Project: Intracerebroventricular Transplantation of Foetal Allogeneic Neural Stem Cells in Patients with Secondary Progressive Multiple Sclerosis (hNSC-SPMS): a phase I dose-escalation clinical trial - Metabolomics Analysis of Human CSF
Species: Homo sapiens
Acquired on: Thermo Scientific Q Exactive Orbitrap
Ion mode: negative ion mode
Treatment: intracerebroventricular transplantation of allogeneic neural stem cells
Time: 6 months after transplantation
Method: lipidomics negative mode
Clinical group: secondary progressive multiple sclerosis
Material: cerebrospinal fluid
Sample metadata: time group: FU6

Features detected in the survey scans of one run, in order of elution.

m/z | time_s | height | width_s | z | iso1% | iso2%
463.198 | 280 | 9.3e3 | 16 | - | - | -
243.900 | 280 | 8.3e3 | 3 | - | - | -
179.955 | 281 | 3.4e4 | 29 | - | - | -
695.300 | 281 | 1.1e4 | 4 | - | - | -
165.939 | 281 | 9.6e3 | 7 | - | - | -
210.066 | 281 | 9.6e3 | 10 | - | - | -
231.143 | 281 | 8.4e3 | 6 | - | - | -
207.139 | 281 | 7.9e3 | 3 | - | - | -
383.229 | 281 | 7.7e3 | 4 | - | - | -
181.952 | 281 | 1.9e4 | 27 | - | - | -
397.245 | 281 | 1.5e4 | 30 | - | - | -
189.984 | 282 | 3.0e4 | 44 | - | - | -
164.962 | 282 | 1.6e4 | 54 | - | - | -
195.933 | 282 | 1.4e4 | 37 | - | - | -
350.973 | 282 | 1.2e4 | 3 | - | - | -
222.952 | 282 | 1.0e4 | 4 | - | - | -
128.034 | 282 | 7.9e3 | 5 | - | - | -
176.980 | 282 | 7.1e4 | 31 | - | - | -
204.000 | 282 | 4.7e4 | 28 | - | - | -
192.958 | 282 | 3.9e4 | 5 | - | - | -
315.007 | 282 | 3.8e4 | 3 | - | - | -
178.978 | 282 | 3.5e4 | 28 | - | - | -
345.000 | 282 | 3.4e4 | 3 | - | - | -
162.965 | 282 | 3.3e4 | 35 | - | - | -
219.977 | 282 | 2.6e4 | 3 | - | - | -
330.984 | 282 | 2.1e4 | 3 | - | - | -
364.989 | 282 | 2.0e4 | 3 | - | - | -
178.942 | 282 | 1.5e4 | 27 | - | - | -
205.962 | 282 | 1.3e4 | 28 | - | - | -
223.977 | 282 | 1.1e4 | 2 | - | - | -
194.955 | 282 | 1.1e4 | 4 | - | - | -
177.017 | 282 | 9.6e3 | 6 | - | - | -
222.977 | 283 | 7.7e4 | 3 | - | - | -
343.038 | 283 | 7.6e4 | 3 | 1 | 26 | 26
329.022 | 283 | 6.4e4 | 3 | 1 | 28 | 28
189.007 | 283 | 5.9e4 | 4 | - | - | -
188.010 | 283 | 5.0e4 | 4 | - | - | -
359.016 | 283 | 3.8e4 | 3 | - | - | -
159.014 | 283 | 3.4e4 | 5 | - | - | -
157.035 | 283 | 3.1e4 | 3 | - | - | -
243.953 | 283 | 2.8e4 | 7 | - | - | -
194.981 | 283 | 2.7e4 | 3 | - | - | -
379.004 | 283 | 1.9e4 | 2 | - | - | -
254.949 | 283 | 1.8e4 | 3 | - | - | -
174.991 | 283 | 1.6e4 | 3 | - | - | -
220.996 | 283 | 1.4e4 | 5 | - | - | -
274.992 | 283 | 1.3e4 | 2 | - | - | -
212.948 | 283 | 1.2e4 | 3 | - | - | -
224.974 | 283 | 1.2e4 | 2 | - | - | -
300.991 | 283 | 1.1e4 | 3 | - | - | -
144.998 | 283 | 7.6e3 | 2 | - | - | -
173.994 | 283 | 7.2e3 | 2 | - | - | -
238.990 | 283 | 3.7e4 | 3 | - | - | -
237.992 | 283 | 3.2e4 | 3 | - | - | -
254.998 | 283 | 2.7e4 | 3 | - | - | -
289.007 | 283 | 1.9e4 | 2 | - | - | -
318.995 | 283 | 1.9e4 | 3 | - | - | -
341.110 | 283 | 1.7e4 | 4 | - | - | -
171.014 | 283 | 1.7e4 | 4 | - | - | -
284.991 | 283 | 1.4e4 | 3 | - | - | -
279.076 | 283 | 1.2e4 | 2 | - | - | -
258.985 | 283 | 1.0e4 | 2 | - | - | -
195.018 | 283 | 9.1e3 | 2 | - | - | -
211.883 | 283 | 8.2e3 | 3 | - | - | -
667.142 | 283 | 7.8e3 | 5 | - | - | -
131.060 | 283 | 7.8e3 | 4 | - | - | -
269.013 | 283 | 6.7e4 | 3 | 1 | 14 | -
178.950 | 283 | 2.3e4 | 2 | - | - | -
299.007 | 283 | 1.9e4 | 2 | - | - | -
304.979 | 283 | 1.8e4 | 3 | - | - | -
386.984 | 283 | 1.7e4 | 2 | - | - | -
303.023 | 283 | 1.6e4 | 2 | - | - | -
400.999 | 283 | 1.2e4 | 2 | - | - | -
434.219 | 283 | 1.2e4 | 11 | - | - | -
286.003 | 283 | 9.0e3 | 2 | - | - | -
283.029 | 284 | 7.9e4 | 3 | 1 | 18 | 18
234.976 | 284 | 6.7e4 | 5 | - | - | -
238.892 | 284 | 4.7e4 | 3 | - | - | -
127.000 | 284 | 3.1e4 | 2 | - | - | -
236.971 | 284 | 2.7e4 | 4 | - | - | -
260.874 | 284 | 2.6e4 | 2 | - | - | -
260.954 | 284 | 2.4e4 | 2 | - | - | -
172.957 | 284 | 2.4e4 | 3 | - | - | -
351.017 | 284 | 2.1e4 | 2 | - | - | -
154.947 | 284 | 2.1e4 | 4 | - | - | -
215.005 | 284 | 2.1e4 | 3 | - | - | -
161.010 | 284 | 2.0e4 | 2 | - | - | -
209.004 | 284 | 2.0e4 | 2 | - | - | -
196.994 | 284 | 1.8e4 | 2 | - | - | -
325.017 | 284 | 1.7e4 | 3 | - | - | -
311.002 | 284 | 1.7e4 | 2 | - | - | -
393.005 | 284 | 1.6e4 | 3 | - | - | -
159.978 | 284 | 1.2e4 | 8 | - | - | -
257.052 | 284 | 1.2e4 | 3 | - | - | -
378.989 | 284 | 1.1e4 | 2 | - | - | -
243.014 | 284 | 1.1e4 | 2 | - | - | -
171.027 | 284 | 1.1e4 | 2 | - | - | -
168.002 | 284 | 1.1e4 | 2 | - | - | -
174.954 | 284 | 1.0e4 | 2 | - | - | -
225.150 | 284 | 8.3e3 | 5 | - | - | -
185.911 | 284 | 6.3e3 | 3 | - | - | -
141.052 | 284 | 3.5e4 | 14 | - | - | -
291.008 | 284 | 2.4e4 | 2 | - | - | -
365.033 | 284 | 1.7e4 | 2 | - | - | -
282.949 | 284 | 1.7e4 | 6 | - | - | -
373.011 | 284 | 1.3e4 | 4 | - | - | -
174.001 | 284 | 1.3e4 | 9 | - | - | -
272.151 | 284 | 1.1e4 | 15 | - | - | -
331.001 | 284 | 1.0e4 | 2 | - | - | -
182.093 | 284 | 8.5e3 | 4 | - | - | -
156.980 | 285 | 1.3e4 | 41 | - | - | -
407.020 | 285 | 1.1e4 | 8 | - | - | -
226.108 | 285 | 9.8e3 | 22 | - | - | -
520.104 | 285 | 8.1e3 | 6 | - | - | -
187.108 | 285 | 7.6e3 | 5 | - | - | -
684.174 | 285 | 7.0e3 | 3 | - | - | -
283.167 | 286 | 8.1e4 | 8 | 1 | 19 | -
286.167 | 286 | 2.6e4 | 8 | - | - | -
194.118 | 286 | 1.0e4 | 6 | - | - | -
259.122 | 286 | 1.0e4 | 4 | - | - | -
251.140 | 286 | 8.4e3 | 7 | - | - | -
178.087 | 286 | 8.3e3 | 4 | - | - | -
222.936 | 286 | 7.6e3 | 4 | - | - | -
146.071 | 286 | 6.7e3 | 2 | - | - | -
235.145 | 286 | 9.6e3 | 7 | - | - | -
243.054 | 286 | 9.5e3 | 25 | - | - | -
331.959 | 286 | 7.6e3 | 5 | - | - | -
235.109 | 286 | 7.4e3 | 5 | - | - | -
250.120 | 286 | 6.5e3 | 3 | - | - | -
233.130 | 287 | 7.9e3 | 4 | - | - | -
238.145 | 287 | 6.7e3 | 2 | - | - | -
276.875 | 287 | 3.6e4 | 5 | - | - | -
300.044 | 287 | 1.4e4 | 38 | - | - | -
345.016 | 287 | 1.2e4 | 14 | - | - | -
267.136 | 287 | 9.9e3 | 7 | - | - | -
411.024 | 287 | 9.4e3 | 10 | - | - | -
165.019 | 287 | 8.2e3 | 5 | - | - | -
396.972 | 287 | 8.0e3 | 4 | - | - | -
240.161 | 287 | 7.7e3 | 5 | - | - | -
159.946 | 287 | 6.5e3 | 5 | - | - | -
583.103 | 288 | 1.0e4 | 8 | - | - | -
243.135 | 288 | 8.9e3 | 3 | - | - | -
140.082 | 288 | 8.8e3 | 7 | - | - | -
202.144 | 288 | 7.8e3 | 6 | - | - | -
162.887 | 288 | 7.1e3 | 9 | - | - | -
175.097 | 288 | 2.9e4 | 2 | - | - | -
147.065 | 288 | 2.6e4 | 2 | - | - | -
657.159 | 288 | 1.3e4 | 6 | - | - | -
192.102 | 288 | 1.2e4 | 6 | - | - | -
505.052 | 288 | 1.2e4 | 17 | - | - | -
803.161 | 288 | 1.1e4 | 5 | - | - | -
200.893 | 288 | 9.9e3 | 9 | - | - | -
223.120 | 288 | 9.5e3 | 10 | - | - | -
207.088 | 288 | 8.9e3 | 9 | - | - | -
352.982 | 288 | 8.3e3 | 10 | - | - | -
368.977 | 288 | 7.2e3 | 3 | - | - | -
232.109 | 288 | 6.8e3 | 5 | - | - | -
133.050 | 288 | 2.2e4 | 2 | - | - | -
611.133 | 288 | 1.4e4 | 6 | - | - | -
231.124 | 288 | 9.4e3 | 4 | - | - | -
279.233 | 288 | 9.3e3 | 6 | - | - | -
282.995 | 288 | 9.0e3 | 5 | - | - | -
186.158 | 288 | 8.4e3 | 14 | - | - | -
132.056 | 288 | 7.5e3 | 5 | - | - | -
254.865 | 288 | 7.1e3 | 6 | - | - | -
235.120 | 288 | 7.1e3 | 5 | - | - | -
582.141 | 288 | 7.1e3 | 4 | - | - | -
261.136 | 288 | 6.6e3 | 3 | - | - | -
581.105 | 289 | 3.3e4 | 8 | - | - | -
669.121 | 289 | 1.3e4 | 11 | - | - | -
377.004 | 289 | 1.1e4 | 8 | - | - | -
683.173 | 289 | 1.1e4 | 24 | - | - | -
449.062 | 289 | 1.1e4 | 5 | - | - | -
213.113 | 289 | 8.4e3 | 13 | - | - | -
438.828 | 289 | 8.2e3 | 26 | - | - | -
172.142 | 289 | 7.2e3 | 5 | - | - | -
671.100 | 289 | 6.2e4 | 7 | 1 | 54 | 50
449.044 | 289 | 3.3e4 | 6 | 1 | 34 | 25
387.098 | 289 | 2.7e4 | 10 | 1 | 27 | -
729.179 | 289 | 2.2e4 | 7 | 1 | 71 | 47
253.076 | 289 | 1.1e4 | 14 | - | - | -
242.061 | 289 | 9.9e3 | 5 | - | - | -
510.120 | 289 | 9.5e3 | 7 | - | - | -
317.073 | 289 | 8.4e3 | 4 | - | - | -
215.165 | 289 | 8.1e3 | 5 | - | - | -
270.184 | 289 | 6.4e3 | 3 | - | - | -
223.377 | 290 | 1.7e4 | 5 | - | - | -
432.124 | 290 | 1.1e4 | 29 | - | - | -
313.239 | 290 | 9.6e3 | 7 | - | - | -
449.099 | 290 | 9.6e3 | 12 | - | - | -
582.105 | 290 | 1.4e4 | 7 | - | - | -
314.969 | 290 | 1.1e4 | 10 | - | - | -
431.033 | 290 | 1.1e4 | 22 | - | - | -
612.134 | 290 | 8.2e3 | 4 | - | - | -
191.107 | 290 | 8.2e3 | 8 | - | - | -
167.044 | 290 | 8.0e3 | 7 | - | - | -
132.044 | 290 | 7.2e3 | 7 | - | - | -
139.050 | 290 | 7.1e3 | 2 | - | - | -
743.194 | 291 | 1.3e4 | 18 | - | - | -
150.988 | 291 | 1.1e4 | 15 | - | - | -
